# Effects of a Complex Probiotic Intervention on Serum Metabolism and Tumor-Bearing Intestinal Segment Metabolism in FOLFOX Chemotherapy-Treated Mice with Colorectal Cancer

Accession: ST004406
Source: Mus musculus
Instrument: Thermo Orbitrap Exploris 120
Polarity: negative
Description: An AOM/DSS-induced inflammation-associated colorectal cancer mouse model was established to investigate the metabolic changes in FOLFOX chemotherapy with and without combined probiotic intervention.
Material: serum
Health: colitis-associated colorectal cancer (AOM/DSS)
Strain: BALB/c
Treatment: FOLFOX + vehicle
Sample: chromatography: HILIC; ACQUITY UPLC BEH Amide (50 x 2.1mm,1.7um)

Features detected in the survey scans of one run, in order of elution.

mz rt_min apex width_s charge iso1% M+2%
440.191 2.09 4.6e5 2 - - -
397.072 2.09 2.0e5 4 - - -
218.015 2.09 1.4e5 5 - - -
648.350 2.11 3.1e5 2 - - -
119.946 2.11 2.5e5 17 - - -
174.001 2.11 2.2e5 9 - - -
187.001 2.11 1.8e5 6 - - -
186.056 2.11 1.8e5 3 - - -
236.104 2.11 1.0e5 9 - - -
540.271 2.12 6.6e5 3 1 30 -
230.996 2.12 3.1e5 3 - - -
618.339 2.12 2.2e5 3 - - -
871.689 2.12 1.7e5 8 - - -
298.988 2.12 7.8e4 8 - - -
142.050 2.13 1.1e6 3 - - -
346.076 2.13 3.0e5 2 - - -
256.093 2.13 1.1e5 6 - - -
273.170 2.13 1.1e5 3 - - -
269.211 2.13 9.8e4 28 - - -
148.979 2.13 9.6e4 3 - - -
171.102 2.13 9.1e4 59 - - -
244.081 2.13 8.2e4 6 - - -
598.370 2.14 1.4e6 5 1 29 7
249.078 2.14 9.4e5 4 - - -
628.381 2.14 5.7e5 3 - - -
248.081 2.14 2.1e5 3 - - -
601.346 2.14 2.0e5 3 1 45 -
864.573 2.14 1.9e5 10 1 57 -
158.060 2.14 1.7e5 8 - - -
818.587 2.14 1.6e5 9 - - -
844.605 2.14 1.5e5 16 - - -
789.610 2.14 1.3e5 8 - - -
226.012 2.14 1.3e5 13 - - -
763.589 2.14 1.1e5 7 - - -
275.057 2.14 1.1e5 5 - - -
121.029 2.14 9.4e4 38 - - -
300.066 2.14 9.3e4 8 - - -
234.975 2.14 8.7e4 3 - - -
241.092 2.14 7.6e4 3 - - -
892.604 2.14 6.8e4 14 1 79 -
179.988 2.14 6.6e4 7 - - -
684.100 2.14 6.3e4 6 - - -
986.496 2.14 5.4e4 7 - - -
163.840 2.14 5.3e4 13 - - -
131.071 2.15 5.2e5 3 - - -
151.061 2.15 4.8e5 5 - - -
222.076 2.15 2.2e5 3 - - -
247.062 2.15 1.9e5 4 - - -
817.576 2.15 1.5e5 7 - - -
196.047 2.15 1.4e5 3 - - -
246.980 2.15 7.0e4 35 - - -
177.040 2.15 6.0e4 8 - - -
179.032 2.15 5.3e4 15 - - -
296.072 2.16 6.0e5 5 - - -
155.009 2.16 4.4e5 3 - - -
269.053 2.16 2.6e5 5 - - -
111.019 2.16 2.6e5 3 - - -
239.986 2.16 1.4e5 3 - - -
619.456 2.16 1.1e5 6 - - -
222.010 2.16 9.8e4 3 - - -
840.574 2.16 7.6e4 17 - - -
250.144 2.16 4.8e4 6 - - -
228.009 2.16 4.5e4 6 - - -
190.035 2.16 4.4e4 10 - - -
643.087 2.16 4.3e4 25 - - -
199.133 2.16 4.3e4 12 - - -
146.965 2.17 1.9e6 7 - - -
231.027 2.17 5.4e5 4 - - -
321.049 2.17 1.5e5 4 - - -
193.071 2.17 1.5e5 3 - - -
291.039 2.17 1.3e5 4 - - -
233.077 2.17 9.3e4 4 - - -
118.992 2.17 8.9e4 8 - - -
153.991 2.17 6.8e4 6 - - -
110.024 2.17 6.5e4 8 - - -
604.288 2.17 5.5e4 8 - - -
220.178 2.17 5.5e4 33 - - -
464.157 2.17 5.4e4 6 - - -
863.554 2.17 5.3e4 5 - - -
143.107 2.17 5.0e4 7 - - -
390.293 2.17 4.8e4 17 - - -
245.042 2.19 1.6e6 3 - - -
147.066 2.19 7.4e5 3 - - -
185.042 2.19 6.9e5 4 - - -
607.347 2.19 5.8e5 3 - - -
207.086 2.19 4.9e5 3 - - -
570.339 2.19 4.4e5 4 1 27 -
305.054 2.19 4.1e5 3 - - -
626.401 2.19 4.0e5 3 1 34 -
335.065 2.19 3.0e5 3 - - -
805.604 2.19 2.7e5 3 - - -
261.028 2.19 2.5e5 4 - - -
129.019 2.19 2.0e5 6 - - -
300.049 2.19 1.9e5 2 - - -
283.190 2.19 1.7e5 5 - - -
860.600 2.19 1.1e5 3 - - -
92.928 2.19 1.1e5 5 - - -
129.055 2.19 9.5e4 14 - - -
286.034 2.19 9.2e4 4 - - -
143.033 2.19 7.9e4 5 - - -
